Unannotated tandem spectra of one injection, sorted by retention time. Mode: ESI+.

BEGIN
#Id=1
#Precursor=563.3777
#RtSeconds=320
Product m/z	Abundance
177.0077	0.059
198.9300	0.080
207.0078	0.053
221.1432	0.075
225.0096	0.059
253.1455	0.061
292.9915	0.056
314.9322	0.085
328.8682	0.059
432.9364	0.064
496.9482	0.059
501.0243	0.096
511.0841	0.067
519.8259	0.104
523.3881	0.069
541.7904	0.093
550.0150	0.067
563.3829	1.000
END

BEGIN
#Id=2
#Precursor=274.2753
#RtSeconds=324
Product m/z	Abundance
101.0181	0.099
104.8863	0.064
181.0568	0.109
183.0850	0.188
191.9595	0.173
198.9897	0.178
210.9791	0.104
229.0213	0.134
234.9716	0.094
250.9369	0.094
250.9767	0.124
274.2785	1.000
END

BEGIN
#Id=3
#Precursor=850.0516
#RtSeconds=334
Product m/z	Abundance
235.0525	0.162
256.1551	0.136
271.9304	0.131
429.3177	0.121
451.9478	0.308
459.9109	0.131
647.3608	0.162
675.9897	0.157
691.6535	0.151
704.7947	0.116
718.1723	0.167
721.7717	0.116
736.4003	0.121
763.0921	0.126
786.8906	0.126
808.0034	1.000
826.4807	0.126
850.0457	0.354
END

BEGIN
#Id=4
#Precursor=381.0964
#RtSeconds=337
Product m/z	Abundance
103.0356	0.084
206.9682	0.060
216.9261	0.051
221.7752	0.079
249.0376	0.098
282.8995	0.068
283.0735	0.076
283.9430	0.079
317.1720	0.065
339.1229	0.068
344.9991	0.076
345.9240	0.114
348.0645	0.046
379.2457	0.323
381.0988	1.000
END

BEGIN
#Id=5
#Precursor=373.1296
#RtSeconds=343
Product m/z	Abundance
135.0432	0.020
157.0422	0.026
183.0286	0.066
184.0311	0.040
186.9995	0.020
195.1452	0.021
211.0276	0.032
243.0615	0.025
254.0536	0.026
271.0579	0.023
297.9491	0.020
300.0628	0.045
315.0947	0.059
328.0563	0.038
343.0815	0.416
344.0845	0.023
358.1053	0.086
373.1316	1.000
END

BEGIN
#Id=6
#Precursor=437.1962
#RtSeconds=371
Product m/z	Abundance
149.0045	0.176
177.0078	0.078
194.0327	0.081
248.8943	0.068
278.9660	0.068
281.9456	0.071
287.1067	0.054
305.9699	0.095
308.0041	0.125
319.9780	0.064
320.8611	0.105
332.9032	0.102
412.9935	0.058
437.1996	1.000
END

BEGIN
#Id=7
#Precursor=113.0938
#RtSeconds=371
Product m/z	Abundance
75.0413	0.066
84.0117	0.085
86.0092	0.096
90.0073	0.098
90.9455	0.122
92.9963	0.042
93.0165	0.061
95.0815	0.231
111.0368	0.080
113.0931	1.000
END

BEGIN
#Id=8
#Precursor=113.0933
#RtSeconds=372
Product m/z	Abundance
85.0816	0.057
91.0195	0.065
93.0152	0.178
95.0901	0.059
99.0159	0.118
100.9423	0.042
113.0934	1.000
END

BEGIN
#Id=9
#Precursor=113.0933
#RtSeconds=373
Product m/z	Abundance
90.0164	0.161
90.9427	0.207
92.8998	0.092
93.0171	0.424
95.0800	0.272
97.9945	0.124
99.0160	0.341
100.9367	0.069
102.0226	0.138
110.0177	0.134
113.0944	1.000
END

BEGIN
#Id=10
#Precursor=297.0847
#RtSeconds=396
Product m/z	Abundance
83.0794	0.461
112.0268	0.523
163.0258	0.338
191.0009	0.323
197.0411	0.385
199.0663	0.400
214.9395	0.308
215.0314	0.308
224.0301	0.277
225.0430	0.277
248.9924	0.415
250.9457	0.369
266.9939	0.461
268.0011	0.185
283.0263	1.000
297.0887	0.323
END

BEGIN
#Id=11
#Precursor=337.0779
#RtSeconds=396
Product m/z	Abundance
129.0731	0.107
130.9966	0.095
181.0284	0.091
183.0973	0.103
227.0415	0.054
245.0717	0.058
266.9962	0.062
271.1195	0.070
280.9411	0.066
281.0072	0.178
287.9866	0.070
292.9285	0.116
295.9091	0.050
299.0756	0.070
302.0583	0.074
306.1640	0.074
320.2615	0.091
337.0802	1.000
END

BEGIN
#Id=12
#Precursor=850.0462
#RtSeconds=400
Product m/z	Abundance
206.9746	0.094
326.0592	0.098
349.8996	0.114
410.9667	0.083
461.1551	0.106
471.9601	0.087
531.2715	0.094
541.9419	0.110
559.9757	0.087
620.0419	0.098
675.9855	0.087
715.6768	0.110
807.9134	0.102
807.9955	1.000
846.5240	0.114
847.5266	0.126
848.2878	0.094
850.0439	0.126
END

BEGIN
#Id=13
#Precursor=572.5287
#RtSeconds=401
Product m/z	Abundance
195.0183	0.109
230.9034	0.109
252.0743	0.100
291.2032	0.109
296.9719	0.157
312.9492	0.105
371.0984	0.105
375.0013	0.118
382.8689	0.122
391.8653	0.140
524.8510	0.131
526.5090	1.000
527.0082	0.467
528.0240	0.201
528.5052	0.118
559.3705	0.223
565.0601	0.140
569.3160	0.363
END

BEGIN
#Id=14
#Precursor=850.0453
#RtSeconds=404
Product m/z	Abundance
149.0029	0.094
158.0276	0.118
190.9381	0.094
215.0851	0.094
223.1298	0.098
224.8843	0.098
246.9243	0.196
270.9394	0.098
272.8430	0.114
339.0152	0.127
592.7389	0.110
675.9805	0.224
747.9123	0.098
808.0038	1.000
808.9987	0.310
844.7297	0.102
847.5172	0.106
848.4980	0.106
END

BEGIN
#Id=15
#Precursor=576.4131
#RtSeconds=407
Product m/z	Abundance
146.9721	0.099
147.0764	0.112
233.1900	0.253
234.1949	0.116
303.9502	0.112
309.1954	0.103
337.9577	0.099
354.9008	0.172
371.0772	0.107
378.0438	0.094
412.7111	0.094
447.2582	0.129
453.5313	0.094
488.8478	0.137
517.4272	0.099
527.0052	0.210
559.3734	0.236
576.4144	1.000
END

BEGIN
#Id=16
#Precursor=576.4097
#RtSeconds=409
Product m/z	Abundance
128.9511	0.088
162.9870	0.088
165.0990	0.141
165.9552	0.088
177.1107	0.159
254.1592	0.106
264.9072	0.097
312.9005	0.101
334.9621	0.154
384.9420	0.088
390.2660	0.119
403.2288	0.115
443.9684	0.097
483.0741	0.115
483.9444	0.137
494.0652	0.141
559.4011	0.097
576.4115	1.000
END

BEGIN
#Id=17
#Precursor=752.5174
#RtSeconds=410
Product m/z	Abundance
87.0409	0.150
147.0834	0.173
161.0864	0.133
188.9528	0.145
215.0970	0.185
233.1878	0.139
365.9594	0.150
431.0181	0.162
451.8172	0.173
494.7623	0.145
534.8082	0.145
633.3336	0.168
647.0027	0.185
685.3105	0.145
696.9783	0.145
711.9826	0.162
735.4988	0.289
752.5178	1.000
END

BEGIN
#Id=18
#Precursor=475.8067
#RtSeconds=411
Product m/z	Abundance
87.0412	0.363
89.0549	0.432
133.0846	1.000
175.1043	0.329
177.1198	0.527
210.1190	0.473
254.1434	0.390
276.1616	0.603
304.1878	0.308
326.2049	0.651
327.2041	0.363
331.1584	0.329
337.2287	0.301
411.2275	0.356
437.2480	0.308
442.8122	0.322
465.3120	0.301
467.2940	0.712
END

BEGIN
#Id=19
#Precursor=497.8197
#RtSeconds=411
Product m/z	Abundance
89.0556	1.000
133.0831	0.403
166.0896	0.333
188.0979	0.215
206.0111	0.194
221.0655	0.177
239.1534	0.220
243.1530	0.242
276.1576	0.199
326.2228	0.210
347.1409	0.177
348.2260	0.339
367.7596	0.253
370.0212	0.183
393.2115	0.183
437.2027	0.194
481.2521	0.188
489.3024	0.220
END

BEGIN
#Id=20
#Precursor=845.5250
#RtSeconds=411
Product m/z	Abundance
133.0855	0.126
155.9829	0.080
175.0818	0.060
243.1252	0.053
243.9387	0.069
364.9619	0.055
471.9532	0.062
540.9744	0.062
707.0607	0.076
723.0166	0.055
773.4165	0.062
807.8650	0.060
807.9984	0.190
809.0228	0.057
841.6462	0.071
842.5859	0.080
843.4462	0.067
845.5260	1.000
END

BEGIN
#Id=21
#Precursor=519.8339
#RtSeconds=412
Product m/z	Abundance
89.0586	0.528
133.0826	1.000
177.1127	0.910
210.1253	0.368
221.1384	0.943
243.1546	0.410
254.1424	0.448
259.2131	0.547
265.1626	0.368
276.1541	0.561
326.2099	0.462
393.2136	0.377
437.2474	0.363
481.2647	0.547
508.8380	0.377
511.3152	0.387
511.8225	0.358
512.3183	0.373
END

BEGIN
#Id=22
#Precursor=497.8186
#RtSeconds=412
Product m/z	Abundance
89.0571	0.930
133.0832	1.000
144.0745	0.620
166.0918	0.366
177.1101	0.718
210.1176	0.430
233.1946	0.296
254.1411	0.317
261.1302	0.408
265.1685	0.296
326.2187	0.310
349.1869	0.394
370.2399	0.423
393.2057	0.338
465.2435	0.275
481.2613	0.338
489.3055	0.394
489.8023	0.352
END

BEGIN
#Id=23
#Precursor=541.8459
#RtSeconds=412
Product m/z	Abundance
89.0553	0.731
90.0633	0.247
102.0630	0.253
133.0813	0.542
134.0873	0.321
166.0888	0.395
177.1130	0.242
210.1159	0.295
210.1461	0.232
221.1366	0.558
232.1292	0.368
388.2559	0.232
481.2647	0.232
507.5026	1.000
525.2876	0.411
530.8526	0.458
533.3275	0.500
540.2962	0.247
END

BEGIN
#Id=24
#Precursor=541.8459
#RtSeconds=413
Product m/z	Abundance
87.0400	0.396
89.0550	0.799
133.0840	0.957
177.1123	0.587
199.1273	0.201
210.1157	0.285
221.1374	0.356
232.1288	0.423
254.1402	0.393
276.1517	0.205
298.1649	0.309
370.2371	0.201
481.2706	0.322
498.5111	0.238
507.5084	0.252
522.8477	0.258
533.3398	1.000
541.8389	0.228
END

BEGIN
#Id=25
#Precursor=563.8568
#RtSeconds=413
Product m/z	Abundance
87.0408	0.228
89.0577	0.232
133.0830	1.000
155.0967	0.371
164.1036	0.224
166.0876	0.333
177.1126	0.464
232.1317	0.329
254.1445	0.240
276.1523	0.266
298.1736	0.257
326.7110	0.240
393.2045	0.173
552.8656	0.173
553.9030	0.177
555.3398	0.384
555.8500	0.316
563.8523	0.236
END

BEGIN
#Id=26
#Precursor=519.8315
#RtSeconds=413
Product m/z	Abundance
80.0515	0.298
89.0561	0.604
131.0738	0.331
133.0822	0.926
144.0735	0.314
177.1111	1.000
188.1049	0.273
191.0980	0.397
203.1492	0.248
210.1175	0.430
221.1352	0.388
232.1224	0.331
254.1465	0.421
275.0529	0.405
296.2054	0.347
348.2245	0.611
371.2360	0.364
511.3267	0.355
END

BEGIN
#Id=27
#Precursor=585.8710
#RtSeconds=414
Product m/z	Abundance
89.0545	0.780
131.0684	0.427
133.0843	1.000
147.0796	0.476
177.1076	0.841
188.1063	0.512
221.1401	0.708
276.1633	0.878
287.1754	0.415
298.1667	0.902
309.1813	0.476
437.2337	0.598
525.2826	0.683
526.2823	0.439
561.2935	0.415
569.3168	0.524
577.5090	0.598
585.8703	0.951
END

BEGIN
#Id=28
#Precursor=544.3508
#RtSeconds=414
Product m/z	Abundance
133.0829	0.779
166.0869	0.702
188.0855	0.244
199.1264	0.626
221.1360	0.435
232.1337	0.305
247.9313	0.298
254.1422	0.481
259.2106	0.466
304.1975	0.374
326.2049	0.290
337.2319	0.305
348.2246	0.260
498.4982	1.000
502.3242	0.237
507.5005	0.664
508.4943	0.244
533.8259	0.397
END

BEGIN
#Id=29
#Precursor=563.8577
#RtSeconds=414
Product m/z	Abundance
89.0561	0.813
133.0871	0.500
166.0877	0.425
177.1105	1.000
199.1379	0.291
254.1413	0.336
255.1447	0.328
298.1760	0.343
315.7229	0.291
345.7466	0.448
397.2527	0.328
481.2708	0.343
547.3351	0.567
552.8599	0.343
553.3668	0.575
555.8438	0.552
561.3900	0.328
563.8544	0.440
END

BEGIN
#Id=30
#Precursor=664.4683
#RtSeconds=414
Product m/z	Abundance
89.0556	0.199
133.0855	0.224
137.0602	0.139
210.1120	0.204
234.1886	0.279
254.1471	0.114
276.1682	0.259
279.1552	0.149
298.1750	0.174
316.9308	0.119
321.8550	0.159
487.1327	0.144
495.3574	0.159
528.8588	0.154
584.1033	0.114
601.2043	0.184
647.4583	0.134
664.4633	1.000
END

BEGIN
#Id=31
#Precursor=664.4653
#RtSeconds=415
Product m/z	Abundance
85.0215	0.132
122.0685	0.189
132.0639	0.141
135.0746	0.113
243.1545	0.193
277.2130	0.151
333.1734	0.151
454.4149	0.127
547.3177	0.137
559.3665	0.123
575.2111	0.151
583.7927	0.123
619.6700	0.113
636.3789	0.118
645.2224	0.127
647.4412	0.118
648.4567	0.156
664.4672	1.000
END

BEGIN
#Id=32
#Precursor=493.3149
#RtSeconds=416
Product m/z	Abundance
98.9157	0.093
177.0521	0.081
191.0196	0.101
213.0101	0.089
224.9476	0.081
235.9759	0.097
277.2256	0.116
278.8019	0.116
280.9962	0.101
284.1771	0.120
349.2130	0.120
360.2246	0.116
378.2105	0.136
380.0171	0.085
434.7175	0.085
469.0237	0.089
473.2875	0.089
493.3170	1.000
END

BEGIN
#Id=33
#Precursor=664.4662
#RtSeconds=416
Product m/z	Abundance
89.0551	0.091
177.1116	0.076
226.9532	0.074
243.1023	0.059
258.9152	0.059
272.9344	0.071
321.2402	0.074
344.9381	0.132
382.0991	0.088
389.2148	0.082
457.8718	0.106
461.1988	0.079
569.4170	0.065
570.9919	0.071
587.0739	0.065
598.0631	0.062
647.4272	0.182
664.4627	1.000
END

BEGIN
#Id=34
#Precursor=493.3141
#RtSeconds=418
Product m/z	Abundance
105.0089	0.067
133.0846	0.071
190.9505	0.075
215.0718	0.071
227.1310	0.091
243.1134	0.114
243.1472	0.122
306.1597	0.067
368.3730	0.094
371.0610	0.071
389.9399	0.091
395.9302	0.094
424.8736	0.067
454.2238	0.079
481.4977	0.083
486.8281	0.130
491.2750	0.130
493.3120	1.000
END

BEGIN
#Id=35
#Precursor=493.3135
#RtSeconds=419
Product m/z	Abundance
115.0231	0.060
162.9206	0.068
177.1103	0.090
224.0284	0.068
274.9582	0.071
285.9777	0.058
309.8586	0.055
318.9607	0.058
328.8607	0.036
330.8749	0.063
333.8230	0.047
333.9838	0.044
361.2294	0.041
369.8924	0.071
372.4109	0.074
404.8759	0.060
453.8488	0.071
493.3147	1.000
END

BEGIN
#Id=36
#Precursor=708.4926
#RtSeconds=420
Product m/z	Abundance
87.0420	0.138
144.0696	0.166
147.0842	0.111
149.0996	0.152
160.9494	0.106
179.1370	0.152
232.0908	0.120
263.1555	0.134
351.2531	0.147
474.4750	0.134
475.3385	0.097
559.8287	0.092
571.0833	0.120
619.1108	0.097
669.5090	0.111
691.4493	0.240
692.4520	0.129
708.4967	1.000
END

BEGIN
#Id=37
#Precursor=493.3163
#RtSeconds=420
Product m/z	Abundance
141.0199	0.250
149.0117	0.666
159.1149	0.354
227.9003	0.479
284.8977	0.333
289.0179	0.562
326.9333	0.562
343.9386	1.000
400.9146	0.333
437.2248	0.354
468.9023	0.333
473.2649	0.396
487.3396	0.771
490.3548	0.542
END

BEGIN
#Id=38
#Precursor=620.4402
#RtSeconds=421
Product m/z	Abundance
121.0623	0.074
233.1932	0.133
255.1712	0.083
274.9322	0.083
292.8963	0.086
336.9828	0.083
337.1345	0.089
426.9842	0.077
457.3255	0.089
527.0248	0.093
573.9694	0.077
583.9001	0.096
603.4161	0.210
604.4200	0.120
605.4268	0.114
606.3569	0.080
608.0748	0.089
620.4413	1.000
END

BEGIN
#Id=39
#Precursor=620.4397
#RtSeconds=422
Product m/z	Abundance
133.0833	0.143
189.1067	0.114
221.1375	0.122
222.1544	0.135
225.9544	0.152
277.2420	0.160
301.8375	0.165
329.6765	0.190
352.9529	0.110
464.8382	0.110
475.9912	0.274
478.0039	0.152
536.0170	0.156
540.0329	0.135
603.4236	0.232
604.4169	0.219
617.3792	0.122
620.4413	1.000
END

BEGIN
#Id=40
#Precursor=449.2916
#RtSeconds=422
Product m/z	Abundance
210.1145	0.120
216.0565	0.136
233.1058	0.073
243.9892	0.063
261.0392	0.100
284.8002	0.076
312.1207	0.076
317.1530	0.073
333.0077	0.076
377.0535	0.076
387.2364	0.086
388.0755	0.063
407.0562	0.070
423.9369	0.066
425.2334	0.073
437.1845	0.076
440.2279	0.093
449.2907	1.000
END

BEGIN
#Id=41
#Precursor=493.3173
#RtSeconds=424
Product m/z	Abundance
127.0329	0.099
131.0670	0.076
133.0812	0.096
140.0825	0.103
168.9572	0.086
197.0132	0.103
224.9723	0.086
255.8750	0.179
317.9004	0.086
333.1601	0.079
407.2156	0.119
409.7481	0.083
427.8986	0.089
437.9431	0.089
445.8033	0.103
458.0023	0.070
484.8040	0.066
493.3130	1.000
END

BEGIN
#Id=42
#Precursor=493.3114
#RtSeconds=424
Product m/z	Abundance
140.9608	0.084
207.1377	0.050
234.1333	0.062
276.1657	0.091
281.1683	0.065
333.9769	0.060
360.3582	0.086
370.0818	0.053
379.4677	0.053
382.9968	0.062
393.9391	0.058
401.2583	0.067
402.9114	0.055
428.3897	0.077
435.2595	0.058
438.2469	0.062
438.8817	0.055
493.3134	1.000
END

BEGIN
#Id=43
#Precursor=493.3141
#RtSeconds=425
Product m/z	Abundance
89.0552	0.101
127.0136	0.057
130.8770	0.081
175.1299	0.064
208.9450	0.084
290.8407	0.067
290.9817	0.081
302.9373	0.060
308.0371	0.097
311.9794	0.084
335.0040	0.117
338.9285	0.101
354.8764	0.064
368.2536	0.104
423.9061	0.060
451.2303	0.081
490.2839	0.091
493.3159	1.000
END

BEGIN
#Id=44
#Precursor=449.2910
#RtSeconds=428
Product m/z	Abundance
95.0508	0.055
148.0652	0.049
277.8661	0.055
279.0074	0.058
288.9101	0.098
307.1935	0.072
309.1461	0.092
314.9858	0.104
322.9072	0.052
380.8696	0.055
390.3010	0.052
391.4503	0.090
394.0035	0.072
426.1732	0.101
431.3287	0.087
434.0410	0.081
444.9945	0.061
449.2906	1.000
END

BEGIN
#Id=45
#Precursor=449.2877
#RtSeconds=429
Product m/z	Abundance
171.0611	0.117
188.1082	0.100
197.9111	0.104
199.0938	0.108
210.1181	0.079
302.2701	0.083
303.1168	0.079
330.9489	0.117
336.1448	0.117
350.9027	0.129
352.9002	0.104
355.1023	0.075
381.1848	0.137
385.9224	0.108
389.1844	0.108
411.2006	0.079
419.0482	0.112
449.2925	1.000
END

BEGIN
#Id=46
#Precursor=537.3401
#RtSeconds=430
Product m/z	Abundance
79.0542	0.051
156.9439	0.053
202.0357	0.053
218.0779	0.053
224.9605	0.051
250.8596	0.070
282.0069	0.040
291.0085	0.040
297.0712	0.042
339.9271	0.048
363.2342	0.040
450.8405	0.040
469.9921	0.050
498.4920	0.046
503.2469	0.061
531.3660	0.057
535.2350	0.055
537.3469	1.000
END

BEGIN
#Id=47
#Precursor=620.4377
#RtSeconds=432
Product m/z	Abundance
119.0335	0.126
165.0923	0.211
233.1912	0.207
235.1348	0.102
253.1481	0.109
277.2125	0.105
309.1931	0.182
336.1906	0.189
340.9896	0.130
350.9388	0.144
357.0352	0.095
428.9753	0.095
491.3334	0.133
602.6497	0.105
603.4110	0.530
604.4207	0.137
618.4148	0.123
620.4422	1.000
END

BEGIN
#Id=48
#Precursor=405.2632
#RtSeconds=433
Product m/z	Abundance
171.0757	0.067
173.0850	0.095
176.9481	0.140
177.0463	0.091
194.8735	0.084
250.9448	0.063
272.0627	0.056
277.9409	0.109
279.8801	0.070
293.1348	0.046
306.9102	0.074
323.7905	0.067
330.9694	0.088
367.2080	0.105
405.2659	1.000
END

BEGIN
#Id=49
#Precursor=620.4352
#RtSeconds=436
Product m/z	Abundance
133.0845	0.188
177.1270	0.229
191.1021	0.108
206.8986	0.097
215.0894	0.156
233.1904	0.264
234.1969	0.094
277.2224	0.229
302.9881	0.135
321.2531	0.097
501.0386	0.122
531.3533	0.115
534.6404	0.104
537.3707	0.097
556.9094	0.094
603.3986	0.413
604.4100	0.108
620.4414	1.000
END

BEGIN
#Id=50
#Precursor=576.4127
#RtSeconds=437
Product m/z	Abundance
89.0638	0.053
133.0802	0.156
147.0772	0.101
150.0991	0.049
177.1107	0.161
197.1683	0.048
233.1907	0.071
265.1626	0.112
277.2105	0.106
281.9747	0.057
295.0704	0.049
447.3123	0.055
527.0058	0.088
527.5254	0.059
559.3847	0.577
560.3936	0.207
561.3860	0.077
576.4150	1.000
END

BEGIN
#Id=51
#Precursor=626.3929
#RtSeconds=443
Product m/z	Abundance
155.0733	0.061
170.9407	0.090
171.0616	0.058
202.9990	0.093
247.0814	0.058
262.9466	0.073
287.1486	0.058
304.1349	0.064
353.9799	0.067
371.2638	0.073
513.2470	0.061
517.6163	0.076
517.8195	0.070
530.0416	0.061
624.2504	0.079
624.3458	0.064
624.8813	0.070
626.3986	1.000
END

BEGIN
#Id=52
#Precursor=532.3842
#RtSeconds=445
Product m/z	Abundance
89.0574	0.189
121.0595	0.247
133.0858	0.325
171.0565	0.107
177.1034	0.161
209.1077	0.156
209.1266	0.111
224.9445	0.128
233.1940	0.296
277.2229	0.309
322.2506	0.173
350.9826	0.103
403.2537	0.115
513.0934	0.111
515.3641	0.901
516.3569	0.144
517.3817	0.119
532.3915	1.000
END

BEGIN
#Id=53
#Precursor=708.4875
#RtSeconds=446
Product m/z	Abundance
121.0618	0.089
133.0820	0.156
184.9904	0.056
207.0519	0.048
221.1020	0.067
223.0573	0.045
233.1902	0.284
265.1593	0.050
272.0787	0.050
277.2150	0.139
278.2070	0.046
309.8948	0.065
321.2536	0.046
601.3376	0.048
666.4988	0.059
691.4741	0.121
705.3965	0.061
708.4962	1.000
END

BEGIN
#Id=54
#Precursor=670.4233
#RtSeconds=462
Product m/z	Abundance
155.0654	0.021
199.0985	0.033
243.1195	0.046
331.1708	0.028
391.2018	0.020
667.4716	0.040
670.4240	1.000
END

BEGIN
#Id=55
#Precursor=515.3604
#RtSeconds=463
Product m/z	Abundance
89.0563	0.542
121.0629	0.306
122.0669	0.200
133.0844	0.703
134.0876	0.113
165.0871	0.103
177.1116	0.206
221.1390	0.123
231.1748	0.100
233.1902	0.210
234.1911	0.126
277.2147	0.394
278.2358	0.126
315.1873	0.126
321.2427	0.277
403.2389	0.323
404.2333	0.135
515.3644	1.000
END

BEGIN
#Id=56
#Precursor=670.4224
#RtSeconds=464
Product m/z	Abundance
127.0357	0.022
199.0964	0.022
215.0881	0.034
243.1205	0.038
271.1512	0.021
287.1481	0.028
303.1472	0.026
309.0103	0.023
331.1720	0.037
332.1648	0.018
391.1939	0.028
419.2216	0.017
435.2933	0.017
557.2890	0.018
597.3304	0.021
667.4721	0.043
668.4673	0.020
670.4253	1.000
END

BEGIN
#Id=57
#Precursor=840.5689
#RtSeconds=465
Product m/z	Abundance
87.0412	0.094
89.0540	0.163
121.0614	0.062
133.0844	0.210
165.0918	0.051
177.0289	0.048
177.1128	0.113
185.0837	0.051
199.0894	0.053
209.1210	0.049
233.1897	0.335
234.1897	0.123
277.2240	0.092
310.1885	0.054
766.0261	0.057
823.5467	0.112
824.5508	0.110
840.5748	1.000
END

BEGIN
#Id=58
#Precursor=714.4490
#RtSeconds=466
Product m/z	Abundance
134.0830	0.017
188.0629	0.022
257.1384	0.020
262.1017	0.019
271.1548	0.033
273.1304	0.016
375.1965	0.023
391.1899	0.027
435.2458	0.016
463.2519	0.028
561.4791	0.018
641.3685	0.029
642.3570	0.018
694.4579	0.016
710.4653	0.016
711.4999	0.022
712.5011	0.017
714.4474	1.000
END

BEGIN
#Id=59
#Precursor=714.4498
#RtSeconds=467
Product m/z	Abundance
147.0805	0.025
155.0646	0.031
199.0909	0.023
206.9716	0.021
215.0908	0.030
243.1210	0.036
259.1087	0.029
271.1573	0.031
375.2014	0.071
391.1932	0.043
463.2545	0.047
479.2401	0.041
554.0245	0.023
695.8019	0.027
703.4211	0.022
710.4886	0.036
711.5129	0.023
714.4496	1.000
END

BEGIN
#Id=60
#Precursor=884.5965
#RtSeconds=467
Product m/z	Abundance
89.0581	0.196
93.0654	0.104
133.0829	0.104
134.0894	0.161
163.1104	0.164
233.1922	0.364
259.2057	0.093
277.2236	0.143
278.2196	0.164
282.9413	0.100
362.9540	0.093
393.1745	0.114
567.3266	0.129
848.3702	0.093
867.5569	0.211
868.5863	0.125
881.4795	0.107
884.5930	1.000
END

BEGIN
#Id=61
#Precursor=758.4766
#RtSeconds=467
Product m/z	Abundance
97.0236	0.016
183.1046	0.024
199.0841	0.018
216.0984	0.023
287.1459	0.037
419.2261	0.021
480.2561	0.016
508.2885	0.023
523.2851	0.022
671.0258	0.019
685.4579	0.018
737.4971	0.023
743.8259	0.020
754.5135	0.033
755.5261	0.035
755.5912	0.018
756.4877	0.017
758.4756	1.000
END

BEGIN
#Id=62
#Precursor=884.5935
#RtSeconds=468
Product m/z	Abundance
87.0399	0.049
108.0511	0.062
133.0872	0.152
177.0942	0.038
191.1097	0.042
234.1939	0.038
243.1237	0.047
265.1381	0.039
271.1484	0.042
277.2095	0.095
278.2203	0.042
579.8807	0.046
668.6862	0.042
697.4421	0.039
762.3613	0.041
818.4811	0.039
868.5660	0.057
884.5914	1.000
END

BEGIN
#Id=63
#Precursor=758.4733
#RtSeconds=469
Product m/z	Abundance
139.0717	0.020
169.0751	0.022
171.0611	0.041
174.0463	0.022
220.1252	0.024
228.1263	0.021
331.1725	0.059
332.1764	0.028
419.2260	0.028
507.2794	0.061
507.8448	0.029
518.1534	0.022
557.9706	0.023
625.3765	0.025
685.3768	0.024
754.5188	0.029
755.5146	0.050
758.4755	1.000
END

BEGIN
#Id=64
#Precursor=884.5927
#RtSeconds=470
Product m/z	Abundance
87.0402	0.044
89.0592	0.047
133.0855	0.103
175.0941	0.039
177.1147	0.043
184.0062	0.040
211.1343	0.039
233.1882	0.097
271.1464	0.040
277.2133	0.076
303.1480	0.044
380.9122	0.039
435.1834	0.050
454.2469	0.047
862.7758	0.038
868.5721	0.053
870.6661	0.043
884.5910	1.000
END

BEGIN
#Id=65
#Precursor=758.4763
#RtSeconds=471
Product m/z	Abundance
135.0866	0.021
199.0965	0.021
232.0809	0.026
273.1303	0.032
279.2052	0.020
287.1451	0.021
331.1729	0.040
353.9532	0.025
391.2016	0.050
419.2316	0.029
435.2274	0.028
479.2312	0.020
564.6622	0.025
685.3904	0.027
737.5245	0.027
752.5210	0.021
754.5123	0.048
758.4748	1.000
END

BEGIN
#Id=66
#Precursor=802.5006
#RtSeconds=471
Product m/z	Abundance
89.0662	0.026
191.1046	0.027
201.1054	0.026
217.0814	0.031
234.1880	0.035
246.1130	0.028
273.1320	0.031
378.8144	0.026
422.3716	0.029
567.2876	0.031
605.9908	0.027
730.4215	0.031
781.5258	0.046
794.3295	0.025
798.5299	0.084
799.5301	0.072
799.5909	0.034
802.5009	1.000
END

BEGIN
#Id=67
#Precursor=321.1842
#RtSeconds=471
Product m/z	Abundance
105.0691	0.632
109.0192	0.367
118.9206	0.388
147.0469	0.490
151.1144	0.816
161.0599	0.612
164.0341	0.428
196.0853	0.367
206.1148	0.428
212.9983	0.735
233.0665	0.428
234.9850	0.388
251.0800	1.000
255.8751	0.428
281.1505	0.408
296.0150	0.612
298.9144	0.490
304.1428	0.388
END

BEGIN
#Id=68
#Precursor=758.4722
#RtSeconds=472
Product m/z	Abundance
148.0816	0.018
171.0622	0.033
215.0876	0.022
233.1873	0.020
243.1208	0.065
246.1080	0.027
287.1465	0.030
303.1369	0.026
331.1715	0.024
347.1604	0.018
375.1996	0.025
507.2769	0.024
523.2732	0.027
645.3740	0.019
754.5154	0.029
755.5225	0.024
756.5275	0.019
758.4776	1.000
END

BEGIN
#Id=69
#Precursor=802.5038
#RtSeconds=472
Product m/z	Abundance
133.0826	0.034
199.0874	0.033
235.2001	0.041
243.1238	0.069
245.0984	0.029
246.1073	0.041
375.1994	0.061
388.8166	0.033
507.2809	0.046
551.2415	0.031
702.3892	0.030
729.4276	0.042
742.1303	0.033
798.5610	0.171
799.4081	0.029
799.4975	0.034
799.5364	0.042
802.5013	1.000
END

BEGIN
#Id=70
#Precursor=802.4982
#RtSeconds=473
Product m/z	Abundance
127.0300	0.024
177.1668	0.027
212.9981	0.032
218.0745	0.041
228.8799	0.027
233.1941	0.027
331.1741	0.046
331.9720	0.026
336.9372	0.030
347.1643	0.032
391.1969	0.043
463.2532	0.047
569.3174	0.034
647.3782	0.028
729.4067	0.036
757.0415	0.027
798.5544	0.083
802.5046	1.000
END

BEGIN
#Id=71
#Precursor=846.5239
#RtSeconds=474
Product m/z	Abundance
133.0834	0.045
275.1920	0.063
387.7407	0.057
431.9549	0.053
447.2701	0.050
649.4399	0.045
713.3859	0.054
734.3959	0.044
773.4403	0.051
774.4136	0.045
794.0117	0.044
807.9954	0.228
808.0265	0.159
842.5599	0.063
842.6244	0.062
843.5774	0.057
844.3306	0.047
846.5272	1.000
END

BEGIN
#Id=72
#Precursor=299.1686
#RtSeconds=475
Product m/z	Abundance
117.9949	0.112
130.9291	0.068
143.0029	0.100
149.0074	0.088
163.0280	0.100
167.0506	0.072
179.0209	0.120
187.0296	0.108
188.9853	0.129
205.0370	0.084
211.0496	0.141
220.9056	0.096
239.0483	0.076
254.9318	0.068
264.0264	0.088
277.0764	0.080
281.1064	0.072
299.1705	1.000
END

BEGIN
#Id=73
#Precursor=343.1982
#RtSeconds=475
Product m/z	Abundance
121.0610	0.143
127.0494	0.118
183.0683	0.084
214.9589	0.097
235.0793	0.101
239.9318	0.084
255.1470	0.088
259.0134	0.122
280.0754	0.105
294.8910	0.130
300.8859	0.084
321.1298	0.139
321.6842	0.097
322.1364	0.134
323.1357	0.084
325.3818	0.088
327.1935	0.189
343.1974	1.000
END

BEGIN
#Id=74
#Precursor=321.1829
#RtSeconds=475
Product m/z	Abundance
131.0808	0.073
161.0614	0.100
163.0300	0.073
172.8012	0.084
208.0498	0.103
221.0503	0.103
224.0420	0.088
233.0760	0.069
238.0393	0.084
257.1501	0.084
262.9667	0.061
266.8463	0.065
275.1941	0.077
299.0651	0.065
309.0094	0.054
319.1958	0.065
321.1826	1.000
END

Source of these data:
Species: Citrus sinensis
Instrument: maXis 4G
Material: leaf
Extract: ethanol (100%)
Data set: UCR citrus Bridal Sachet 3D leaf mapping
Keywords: citrus, orange, HLB, greening, leaf
